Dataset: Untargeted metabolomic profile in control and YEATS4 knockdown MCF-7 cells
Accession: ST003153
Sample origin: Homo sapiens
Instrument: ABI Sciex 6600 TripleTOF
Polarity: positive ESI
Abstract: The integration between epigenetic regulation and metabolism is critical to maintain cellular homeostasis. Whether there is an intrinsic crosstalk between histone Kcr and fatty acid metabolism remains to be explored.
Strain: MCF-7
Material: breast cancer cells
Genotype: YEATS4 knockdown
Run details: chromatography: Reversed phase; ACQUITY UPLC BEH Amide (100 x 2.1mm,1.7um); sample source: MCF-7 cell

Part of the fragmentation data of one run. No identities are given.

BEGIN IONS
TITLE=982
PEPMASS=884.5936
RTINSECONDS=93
62.0129 163
135.1698 163
184.0788 999
224.9997 163
261.3246 163
268.0948 163
281.0227 163
282.1240 163
286.9696 163
410.0356 163
412.1698 163
432.8459 163
452.9924 163
505.2372 163
519.1904 163
537.5970 163
545.4263 163
567.7355 163
642.1768 163
674.4576 163
704.5500 244
731.9685 163
754.3573 163
786.6364 406
795.1615 163
803.5971 406
829.6081 465
867.5562 244
END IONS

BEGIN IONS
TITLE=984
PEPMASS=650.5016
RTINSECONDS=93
184.0788 999
650.4980 281
END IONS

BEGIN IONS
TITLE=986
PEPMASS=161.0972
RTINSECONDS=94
41.0396 54
56.0501 120
84.0466 999
END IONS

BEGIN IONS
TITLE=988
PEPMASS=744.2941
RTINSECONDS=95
184.0806 999
603.5572 52
END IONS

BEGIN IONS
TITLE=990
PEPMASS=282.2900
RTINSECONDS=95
40.0605 207
44.0513 207
57.0732 792
59.0489 603
82.0716 396
83.0882 396
87.0465 603
89.9804 396
93.0727 396
95.0860 396
122.0741 396
123.0870 207
124.0838 396
125.0751 207
127.1188 207
127.9027 207
133.0458 207
134.0983 207
135.1011 207
136.0682 999
137.8873 207
139.0914 207
150.0304 396
152.0338 396
176.0511 396
223.9867 396
226.1520 396
264.2769 792
END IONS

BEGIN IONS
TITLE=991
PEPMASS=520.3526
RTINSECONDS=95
45.0342 122
59.0521 80
87.0426 122
89.0616 881
99.0457 80
133.0880 999
151.1998 80
152.1014 42
158.0886 42
175.1070 122
177.1156 732
179.9907 42
184.0768 42
186.8846 42
191.1332 42
195.1370 42
218.7572 42
221.1499 80
233.1286 42
235.2643 42
239.1560 42
327.9695 80
331.1791 80
353.2300 80
370.3231 80
406.6727 80
497.9847 80
503.3368 252
END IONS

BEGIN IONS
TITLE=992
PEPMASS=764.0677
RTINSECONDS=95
184.0768 142
186.0804 37
339.2973 53
622.5065 36
623.5308 999
END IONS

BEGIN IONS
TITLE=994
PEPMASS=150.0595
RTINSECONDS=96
41.0404 185
45.0352 130
53.0414 185
56.0469 102
61.0120 231
65.0381 879
66.0427 777
67.0573 870
68.0518 102
70.0688 102
77.0407 564
78.0369 268
80.0510 102
91.0018 102
92.0532 102
93.0605 333
94.0650 999
95.0531 231
104.0517 102
105.0518 130
106.0698 268
107.0795 240
108.0839 185
109.0151 222
121.0900 166
122.0601 490
133.0588 102
135.1076 166
END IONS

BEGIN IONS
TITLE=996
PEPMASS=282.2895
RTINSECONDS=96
55.0529 210
56.0522 210
57.0722 320
59.0511 210
69.0736 210
79.0608 320
82.0692 210
83.0883 210
87.0453 210
95.0847 320
97.1057 210
99.0472 110
99.9008 110
101.0320 110
105.0706 110
107.0884 320
108.1337 110
119.0421 110
122.0431 110
124.0839 110
127.9489 110
131.0756 110
134.0610 110
136.0683 999
140.0461 110
145.1020 110
226.1564 210
252.2826 210
END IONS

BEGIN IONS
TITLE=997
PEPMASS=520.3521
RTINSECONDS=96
45.0352 115
87.0492 46
89.0617 999
89.9845 46
131.0708 69
133.0913 672
144.8482 46
175.1053 46
177.1195 236
216.8948 46
219.1275 46
221.1480 46
223.1400 46
265.1758 46
267.1751 46
282.0626 46
309.1987 46
327.2143 46
353.2250 46
415.2684 46
459.2895 69
503.3340 147
520.3469 46
END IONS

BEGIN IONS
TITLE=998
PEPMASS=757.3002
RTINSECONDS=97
184.0788 999
185.0812 108
END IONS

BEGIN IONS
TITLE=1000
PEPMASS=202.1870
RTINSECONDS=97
42.0341 34
44.0513 149
57.0690 62
58.0660 34
62.0616 368
81.0728 41
84.0815 110
85.0689 185
102.0928 999
123.1198 86
138.0575 34
202.1846 90
END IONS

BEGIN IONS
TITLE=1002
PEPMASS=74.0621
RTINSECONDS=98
41.0269 90
42.0340 370
43.0183 527
44.0503 269
45.0333 331
46.0681 66
53.0137 72
54.0006 64
56.0511 999
57.0350 828
58.0295 75
59.0380 236
74.0614 160
END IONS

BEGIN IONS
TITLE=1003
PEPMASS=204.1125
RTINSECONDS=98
41.0386 63
42.0349 63
43.0423 63
44.0503 94
55.0550 318
58.9959 941
61.0131 157
73.0142 125
74.0070 94
76.0239 202
79.0544 125
81.0689 515
83.0856 94
84.0479 94
86.9928 417
88.0419 125
100.1157 345
115.0569 94
116.0555 94
130.0686 296
131.0723 950
132.0491 399
133.0539 999
138.0639 94
141.0790 125
158.0815 157
159.0796 94
187.0882 94
END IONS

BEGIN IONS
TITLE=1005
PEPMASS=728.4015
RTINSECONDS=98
184.0805 999
END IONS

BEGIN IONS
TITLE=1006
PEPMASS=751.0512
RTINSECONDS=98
60.0792 48
98.9087 48
162.1717 48
184.0824 781
185.0867 95
243.9151 48
265.2510 48
273.8059 48
311.2677 48
337.7560 48
407.0467 48
455.4868 48
470.6833 71
476.3377 160
477.3320 48
478.3458 48
534.3362 71
549.5194 48
587.5270 48
609.5237 48
610.5095 241
621.6370 48
623.4323 48
623.9447 48
627.1011 48
691.4611 71
728.5495 999
751.0597 547
END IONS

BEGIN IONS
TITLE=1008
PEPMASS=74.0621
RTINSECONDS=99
41.0269 58
42.0349 270
43.0192 378
44.0513 155
45.0342 215
46.0652 93
53.0148 102
53.9986 86
56.0501 999
57.0339 863
58.0284 74
59.0380 147
74.0627 243
END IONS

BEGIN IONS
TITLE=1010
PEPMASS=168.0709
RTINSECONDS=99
41.0404 35
53.0393 72
65.0415 86
67.0550 405
77.0407 62
79.0544 56
93.0604 39
94.0677 999
106.0683 191
122.0632 588
148.0419 35
150.0596 941
END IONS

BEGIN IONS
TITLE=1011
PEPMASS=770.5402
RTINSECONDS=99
94.0677 33
150.0579 41
184.0786 999
629.5742 34
711.4597 155
END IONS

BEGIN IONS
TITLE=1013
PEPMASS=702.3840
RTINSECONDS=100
184.0805 999
561.5068 41
END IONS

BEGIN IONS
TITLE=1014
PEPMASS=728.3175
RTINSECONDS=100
184.0786 999
END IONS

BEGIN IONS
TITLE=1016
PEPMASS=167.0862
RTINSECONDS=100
42.0349 101
53.0403 101
65.0426 50
67.0550 395
69.0502 50
77.0419 101
78.0356 50
79.0557 101
80.0509 180
81.0448 50
93.0618 101
94.0677 679
95.0544 50
106.0306 50
107.0388 50
108.0473 126
121.0823 205
122.0647 999
134.0576 50
148.0658 50
149.0799 234
150.0578 701
END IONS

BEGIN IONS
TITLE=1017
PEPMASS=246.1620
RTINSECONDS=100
41.0431 55
43.0542 55
44.0494 111
55.0539 500
56.0500 83
57.0710 83
57.9877 83
58.9959 627
61.0153 55
67.0573 447
69.0700 999
70.0687 83
74.0058 83
76.0214 271
81.0727 930
83.0882 398
87.0282 686
88.0208 139
99.0303 83
101.0445 139
105.0042 194
116.0540 139
136.0665 139
142.1628 868
157.1058 83
200.1572 273
229.1310 111
246.1656 83
END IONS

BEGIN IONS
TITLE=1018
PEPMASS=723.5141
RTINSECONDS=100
105.0057 116
133.0928 116
174.9637 58
179.9152 116
184.0805 999
185.0829 173
185.8465 58
186.0823 231
187.0190 58
188.8782 58
206.2310 58
211.9269 58
218.8070 58
221.7856 58
241.7863 58
245.1303 58
369.1609 58
384.6906 58
393.9716 58
395.2223 58
409.6622 58
484.4449 58
488.2384 58
488.4744 58
488.7105 58
648.7849 116
663.4901 116
701.3074 116
END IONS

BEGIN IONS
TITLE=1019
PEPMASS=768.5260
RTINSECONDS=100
44.0522 38
86.0998 57
162.9583 57
184.0805 999
255.1521 38
296.2444 38
339.3049 38
361.2997 38
474.9615 38
585.5052 128
625.5359 57
626.5732 57
627.5551 624
708.5199 38
709.4479 659
723.6000 38
750.5359 38
755.5919 38
END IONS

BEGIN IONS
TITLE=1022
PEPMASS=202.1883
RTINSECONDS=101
41.0395 32
44.0513 95
57.0700 90
58.0670 40
62.0604 250
72.0447 32
81.0739 49
84.0827 210
85.0662 232
88.0815 32
94.0704 40
102.0926 999
123.1197 40
138.0590 83
202.1884 76
END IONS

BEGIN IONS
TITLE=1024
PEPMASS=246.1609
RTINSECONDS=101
41.0422 86
43.0542 86
44.0503 86
55.0560 225
57.0742 107
57.9899 64
58.9981 660
65.0403 86
67.0573 370
69.0712 672
70.0287 64
74.0070 86
76.0251 261
79.0569 64
81.0714 999
83.0869 586
86.9914 652
88.0287 64
95.0900 107
99.0303 107
101.0459 188
105.0028 163
116.0524 180
120.0129 64
123.1196 121
142.1644 759
200.1512 250
229.1309 107
END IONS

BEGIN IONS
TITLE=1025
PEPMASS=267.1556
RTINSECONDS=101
81.0461 662
83.0548 74
88.0762 110
98.9841 302
100.0777 74
101.0615 74
107.0620 74
110.0785 74
111.0198 37
112.0781 74
118.0885 74
122.0724 999
123.0869 455
124.0899 392
130.0685 74
139.0995 352
148.0931 74
150.0664 74
151.0873 74
165.1200 74
167.0961 379
178.1062 74
192.1174 74
209.1515 289
221.1456 74
237.1453 444
239.1601 147
267.1540 147
END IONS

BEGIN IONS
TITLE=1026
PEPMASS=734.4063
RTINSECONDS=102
184.0804 999
185.0828 179
186.0841 69
END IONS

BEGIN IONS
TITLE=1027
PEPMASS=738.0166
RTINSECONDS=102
184.0804 257
185.0809 43
597.5157 247
734.5931 999
END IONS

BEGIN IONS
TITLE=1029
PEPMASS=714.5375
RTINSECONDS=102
86.0985 32
184.0766 153
573.5086 999
655.4490 45
714.5477 246
END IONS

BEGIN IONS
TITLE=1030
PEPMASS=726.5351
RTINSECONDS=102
86.0972 15
146.9869 39
184.0804 141
521.4783 18
543.4643 65
573.5154 21
585.5017 14
667.4597 220
714.5063 7
724.2917 7
726.5363 999
END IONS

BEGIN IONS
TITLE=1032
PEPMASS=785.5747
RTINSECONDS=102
184.0804 999
185.0847 117
756.5886 788
END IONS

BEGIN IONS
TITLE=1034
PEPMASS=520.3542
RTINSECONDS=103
45.0351 120
87.0478 87
89.0628 796
130.8744 43
131.0770 43
133.0895 999
151.1582 43
175.1013 87
177.1173 331
221.1477 110
264.2927 43
265.1799 66
274.3177 43
281.0575 43
287.9603 43
289.1778 43
309.2031 66
324.3322 43
337.2369 43
353.1214 43
364.3325 43
459.2857 43
503.3237 188
503.7715 43
END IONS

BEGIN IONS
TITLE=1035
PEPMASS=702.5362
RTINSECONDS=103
184.0804 999
561.5131 34
702.5396 498
END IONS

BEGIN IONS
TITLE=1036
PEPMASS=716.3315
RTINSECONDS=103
184.0804 672
575.5297 999
702.5470 40
END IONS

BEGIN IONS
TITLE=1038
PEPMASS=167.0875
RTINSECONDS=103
42.0358 48
53.0403 101
65.0392 66
67.0561 498
77.0381 118
78.0343 38
80.0534 222
93.0604 92
94.0663 999
95.0516 48
104.0559 48
107.0373 38
108.0487 56
110.0623 48
121.0807 199
122.0646 804
149.0781 211
150.0612 565
END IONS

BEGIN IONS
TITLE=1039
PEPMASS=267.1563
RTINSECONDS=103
54.0347 48
81.0486 731
88.0775 95
95.0900 48
98.9869 257
101.0657 48
106.0682 48
107.0605 48
109.0664 48
110.0756 48
118.0961 48
121.1054 48
122.0755 999
123.0807 345
124.0930 218
128.0775 48
131.0883 48
138.0936 73
139.1012 316
150.0716 48
167.0979 145
194.1369 48
196.9807 48
204.1173 73
209.1474 418
226.1750 48
237.1388 157
239.1536 204
END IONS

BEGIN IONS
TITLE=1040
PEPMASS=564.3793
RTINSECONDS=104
45.0342 165
87.0478 100
89.0615 999
117.0979 65
123.0760 65
131.0786 65
133.0895 977
137.1308 65
177.1211 389
192.1895 65
201.2462 65
221.1518 165
225.0815 65
236.0645 65
265.1707 100
283.1844 65
302.8773 65
309.1932 65
327.2061 65
341.0648 65
353.2429 65
367.4401 65
392.3914 65
488.8377 65
503.3269 65
547.3503 196
549.7762 65
564.3874 100
END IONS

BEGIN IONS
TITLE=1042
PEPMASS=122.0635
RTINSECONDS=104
40.0258 124
41.0422 248
42.0349 248
43.0552 124
53.0383 248
54.0357 248
56.0532 124
57.0339 371
58.0370 248
58.9959 248
61.0405 124
62.0460 248
65.0448 124
66.0484 124
67.0550 371
68.0530 495
73.0898 124
77.0431 619
78.0567 124
79.0557 371
80.0509 371
81.0461 124
81.9481 124
93.0618 371
95.0640 999
105.0676 248
106.0711 619
107.0780 778
END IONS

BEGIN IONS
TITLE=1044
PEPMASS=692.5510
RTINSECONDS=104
184.0804 999
692.5477 468
END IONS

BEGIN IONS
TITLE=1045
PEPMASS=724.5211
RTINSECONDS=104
184.0785 758
186.0880 40
541.4481 67
583.5005 53
665.4390 148
692.5514 999
724.5226 525
END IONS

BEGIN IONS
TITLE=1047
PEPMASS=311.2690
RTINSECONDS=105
55.0560 603
57.0700 603
62.0925 396
67.0573 603
69.0723 999
81.0727 396
83.0882 603
93.0712 396
95.0900 396
97.1028 396
101.0615 396
106.9864 396
107.0969 396
121.1039 396
135.1206 207
136.0648 396
152.8319 207
153.0665 396
163.1251 396
167.0561 396
168.1587 396
181.0801 396
198.0749 396
216.1231 396
219.0440 396
236.0559 396
238.0964 396
294.0641 603
END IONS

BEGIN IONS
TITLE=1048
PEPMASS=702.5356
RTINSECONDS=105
184.0804 999
561.5132 33
702.5396 548
END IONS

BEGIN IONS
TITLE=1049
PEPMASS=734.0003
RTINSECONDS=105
184.0804 999
185.0828 125
END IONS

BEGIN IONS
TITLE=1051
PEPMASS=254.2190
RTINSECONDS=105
73.0298 999
83.0408 999
87.0465 999
93.0699 999
160.1966 856
161.8283 856
167.0816 999
168.9927 856
169.1151 856
171.8621 856
172.1220 856
174.0003 856
174.1097 856
175.1721 856
176.0735 856
178.8969 856
179.8323 856
180.1170 856
181.1124 999
182.0308 999
193.2354 856
194.0235 856
198.8313 856
199.0989 999
202.2344 856
211.0482 999
226.1076 999
236.1165 999
END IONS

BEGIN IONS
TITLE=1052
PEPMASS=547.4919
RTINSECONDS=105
67.0562 226
69.0700 113
71.0829 113
81.0714 339
95.0873 113
97.1098 113
98.9520 113
107.0955 113
109.1046 226
111.1161 113
123.1228 113
133.9096 113
135.1239 113
137.1391 113
149.1417 226
219.2230 113
228.1132 113
232.1276 113
233.8415 113
237.2321 226
259.3153 113
264.2632 113
268.1750 113
269.0987 113
275.2217 113
307.2049 113
331.7522 113
547.4855 999
END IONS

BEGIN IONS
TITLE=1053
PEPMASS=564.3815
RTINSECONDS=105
45.0342 68
89.0629 839
91.0728 68
121.0019 68
124.1198 68
131.0755 136
133.0896 999
136.1108 68
150.0218 68
159.1063 68
173.0543 68
175.1014 68
177.1175 271
221.1395 68
265.1641 68
283.1822 68
309.2132 68
332.2771 68
347.0109 68
353.2247 68
381.0773 136
393.9048 58
459.3041 68
503.3399 68
511.9652 68
547.3737 271
547.5151 203
564.3845 136
END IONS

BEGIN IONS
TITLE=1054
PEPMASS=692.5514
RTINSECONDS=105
184.0806 999
692.5518 425
END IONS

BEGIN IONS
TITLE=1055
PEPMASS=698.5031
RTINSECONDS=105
184.0806 855
692.5555 999
END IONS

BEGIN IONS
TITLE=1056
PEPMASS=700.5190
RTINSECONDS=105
40.0258 20
71.0758 20
86.0998 59
100.8709 20
146.9887 59
154.9712 20
156.9052 20
184.0767 641
185.8773 20
221.0914 20
277.0386 20
280.1796 20
299.7817 20
307.2172 20
336.3062 20
339.1393 20
353.1798 20
364.3569 20
373.0325 20
395.3901 20
420.8195 20
423.3661 20
462.1004 20
495.4570 40
517.4365 99
641.4355 167
698.4931 135
700.5262 999
END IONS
